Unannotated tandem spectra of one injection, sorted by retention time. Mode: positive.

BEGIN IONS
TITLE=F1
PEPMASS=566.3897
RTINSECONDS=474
165.0923 100
166.0963 13
427.3579 10
205.1228 8
191.1099 4
428.3638 3
177.0916 3
END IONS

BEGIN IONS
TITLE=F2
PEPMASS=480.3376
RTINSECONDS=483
275.1555 100
257.1443 20
293.1631 17
276.1564 14
165.0894 13
239.1343 10
217.1270 5
159.1158 5
276.1263 5
184.0760 4
149.1004 4
137.1286 4
293.1320 3
258.1438 3
294.1591 3
388.2888 3
191.1016 3
239.0032 3
327.2202 3
END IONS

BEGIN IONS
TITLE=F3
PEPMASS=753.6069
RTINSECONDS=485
359.2947 100
360.2978 31
341.2840 20
149.1333 14
323.2739 14
163.1485 12
195.1379 11
209.1550 11
177.1657 11
249.1860 11
263.1998 10
135.1185 9
223.1716 6
231.2101 6
342.2873 6
181.1240 6
324.2746 5
205.1595 5
217.1942 5
245.2265 5
235.1703 5
277.2142 5
361.3023 4
219.1779 4
191.1819 4
189.1665 4
303.2317 3
205.1982 3
203.1793 3
109.1019 3
264.2047 3
151.1133 3
END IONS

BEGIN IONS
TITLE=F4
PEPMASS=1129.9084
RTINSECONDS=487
359.2946 100
360.2983 25
341.2842 14
323.2739 5
195.1395 4
342.2878 4
361.3015 3
263.2013 3
249.1859 3
END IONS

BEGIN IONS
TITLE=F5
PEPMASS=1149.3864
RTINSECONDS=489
399.2874 100
359.2948 73
755.5305 27
360.2996 20
400.2893 17
773.5358 13
756.5342 12
341.2825 10
774.5412 8
357.2763 6
757.5355 4
791.5505 4
737.0503 4
323.2767 4
149.1331 4
195.1340 4
223.1689 4
263.1981 3
775.5430 3
361.2967 3
END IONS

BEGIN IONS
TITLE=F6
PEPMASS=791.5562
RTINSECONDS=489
451.2722 100
433.2619 47
452.2753 23
791.5466 16
415.2521 12
434.2688 9
453.2850 6
416.2549 5
399.2883 5
397.2400 5
474.2939 5
431.3130 4
435.2727 4
END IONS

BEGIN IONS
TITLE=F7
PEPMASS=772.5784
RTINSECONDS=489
399.2861 100
433.2605 33
400.2922 30
359.2916 26
755.5407 13
451.2654 10
341.2787 9
415.2558 9
400.2597 8
360.3032 8
263.2070 8
323.2733 8
123.1153 7
184.0717 7
177.1646 7
395.3371 6
416.2429 6
249.1878 6
757.5451 6
163.1442 6
434.2727 6
109.1051 5
452.2773 5
149.1377 5
416.2830 5
399.2047 5
278.2208 5
756.5229 5
END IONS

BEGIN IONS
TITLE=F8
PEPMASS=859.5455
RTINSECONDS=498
859.5441 100
216.1419 6
353.1367 6
185.0807 5
END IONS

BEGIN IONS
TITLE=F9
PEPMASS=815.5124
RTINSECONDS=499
815.5115 100
552.5366 27
553.5322 24
203.1423 5
552.4905 5
326.3017 5
325.1388 4
415.2709 4
137.0460 4
END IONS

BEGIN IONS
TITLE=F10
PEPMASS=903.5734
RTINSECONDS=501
903.5682 100
471.3289 3
END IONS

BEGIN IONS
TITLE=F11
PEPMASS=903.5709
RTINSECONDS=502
903.5684 100
155.0701 7
482.3615 6
455.3060 4
189.0475 4
END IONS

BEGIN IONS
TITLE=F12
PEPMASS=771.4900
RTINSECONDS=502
771.4834 100
397.2722 12
398.2735 6
415.2758 6
184.0766 6
121.0591 5
221.1149 5
417.2841 4
238.0845 4
167.0744 4
375.2405 3
341.2144 3
520.4041 3
341.3247 3
END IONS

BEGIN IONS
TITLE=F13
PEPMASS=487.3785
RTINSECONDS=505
487.3749 100
449.2576 19
431.2505 10
312.3116 3
321.2694 3
485.3691 3
465.2274 2
324.1206 2
464.1880 2
165.0902 2
464.2216 2
300.0485 2
235.0984 2
413.2299 2
340.1195 2
434.2915 2
END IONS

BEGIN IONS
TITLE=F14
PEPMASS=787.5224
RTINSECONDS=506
785.4645 100
449.2579 93
787.5173 70
431.2487 35
450.2588 27
413.2359 11
184.0757 11
414.2381 8
432.2514 7
185.0756 4
451.2674 4
449.1841 3
727.4722 3
447.2227 3
END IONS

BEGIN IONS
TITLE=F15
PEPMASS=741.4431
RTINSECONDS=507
741.4408 100
683.4518 3
683.4250 3
180.1107 2
579.3425 2
339.2080 2
209.0797 2
184.0706 2
163.0743 1
737.4233 1
319.2357 1
END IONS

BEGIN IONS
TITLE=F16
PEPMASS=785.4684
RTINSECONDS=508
785.4661 100
184.0751 20
449.2520 4
727.4622 3
155.0724 3
344.2059 3
185.0744 2
431.2187 2
728.4644 2
END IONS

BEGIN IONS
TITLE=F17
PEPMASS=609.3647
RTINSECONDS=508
609.3600 100
551.3522 7
523.2415 4
552.3671 3
291.1202 2
121.1030 2
381.2920 2
367.2181 2
456.3249 2
END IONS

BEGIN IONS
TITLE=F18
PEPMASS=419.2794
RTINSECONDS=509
419.2770 100
137.0611 11
171.0652 7
161.0636 4
155.0686 4
255.2109 4
341.2288 4
294.1399 4
189.0902 3
110.0631 3
417.3489 3
274.2281 3
166.0560 3
110.1001 3
187.1479 3
273.2184 3
111.0434 3
159.1149 3
209.1516 3
98.9864 3
176.9083 3
END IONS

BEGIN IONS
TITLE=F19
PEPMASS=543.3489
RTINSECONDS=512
487.2794 100
104.1077 67
341.3055 31
146.9825 26
506.3628 14
184.0735 10
488.2772 7
216.9797 7
240.0999 6
477.2303 5
507.3600 5
506.2855 4
105.1111 3
198.9715 3
END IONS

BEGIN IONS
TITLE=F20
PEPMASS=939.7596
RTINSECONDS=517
639.4860 100
357.2309 43
640.4893 37
375.2418 15
339.2211 12
358.2348 8
641.4911 8
376.2449 3
END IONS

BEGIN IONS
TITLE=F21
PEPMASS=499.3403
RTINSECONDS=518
499.3380 100
335.2558 75
481.3268 24
336.2594 18
480.3192 11
482.3343 9
317.2454 7
187.0750 4
318.2471 4
337.2606 3
497.3235 3
END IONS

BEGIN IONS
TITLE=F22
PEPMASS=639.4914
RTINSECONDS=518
357.2309 100
339.2214 85
375.2413 38
358.2355 29
639.4876 14
340.2242 13
321.2112 13
376.2469 4
359.2331 4
380.2496 4
END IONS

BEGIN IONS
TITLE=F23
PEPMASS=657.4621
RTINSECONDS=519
355.1933 100
337.1780 42
339.1845 23
356.1981 21
189.0067 19
299.1151 18
199.0272 15
271.0858 15
357.1964 13
215.0596 13
203.0250 13
336.1810 12
338.1845 12
185.0138 11
289.0946 11
301.1115 10
217.0382 9
335.1656 9
341.1786 9
191.0034 8
359.1891 8
375.1977 7
373.1960 7
213.0450 7
243.0592 6
285.0996 6
340.1845 6
353.1785 5
174.9887 5
655.4341 5
283.0999 5
241.0748 5
269.0865 5
273.0783 5
227.0565 5
297.1351 5
END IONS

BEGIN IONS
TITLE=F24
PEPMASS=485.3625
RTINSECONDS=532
485.3601 100
321.2794 30
322.2745 8
186.0653 6
187.0746 4
END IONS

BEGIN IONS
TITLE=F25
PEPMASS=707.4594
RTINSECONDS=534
707.4547 100
649.4366 8
184.0695 7
605.4102 4
156.0812 4
350.1074 3
203.1433 3
END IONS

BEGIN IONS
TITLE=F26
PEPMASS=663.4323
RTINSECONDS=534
663.4268 100
605.4244 11
622.0140 10
606.4163 4
365.1393 3
373.2240 3
645.9484 3
362.2855 3
END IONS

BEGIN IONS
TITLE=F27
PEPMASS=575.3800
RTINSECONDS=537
575.3760 100
517.3704 11
572.0308 3
519.4008 2
518.3895 2
105.0716 2
END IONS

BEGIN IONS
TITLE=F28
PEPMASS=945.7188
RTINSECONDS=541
484.3525 100
485.3581 61
486.3611 15
321.2784 5
483.3405 5
321.2487 3
END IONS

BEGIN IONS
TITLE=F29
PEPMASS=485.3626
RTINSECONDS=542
485.3568 100
321.2775 70
322.2802 17
323.2838 4
321.2281 3
483.3397 2
END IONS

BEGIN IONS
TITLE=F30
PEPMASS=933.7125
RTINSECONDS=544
635.4545 100
636.4579 37
355.2156 27
373.2265 12
637.4606 7
337.2055 5
356.2186 5
END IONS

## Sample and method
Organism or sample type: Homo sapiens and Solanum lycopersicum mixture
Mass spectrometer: maXis
Extract: 70/30 methanol/water, SPE Oasis HLB
Material: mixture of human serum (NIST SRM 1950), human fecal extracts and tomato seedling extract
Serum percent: 75
Study: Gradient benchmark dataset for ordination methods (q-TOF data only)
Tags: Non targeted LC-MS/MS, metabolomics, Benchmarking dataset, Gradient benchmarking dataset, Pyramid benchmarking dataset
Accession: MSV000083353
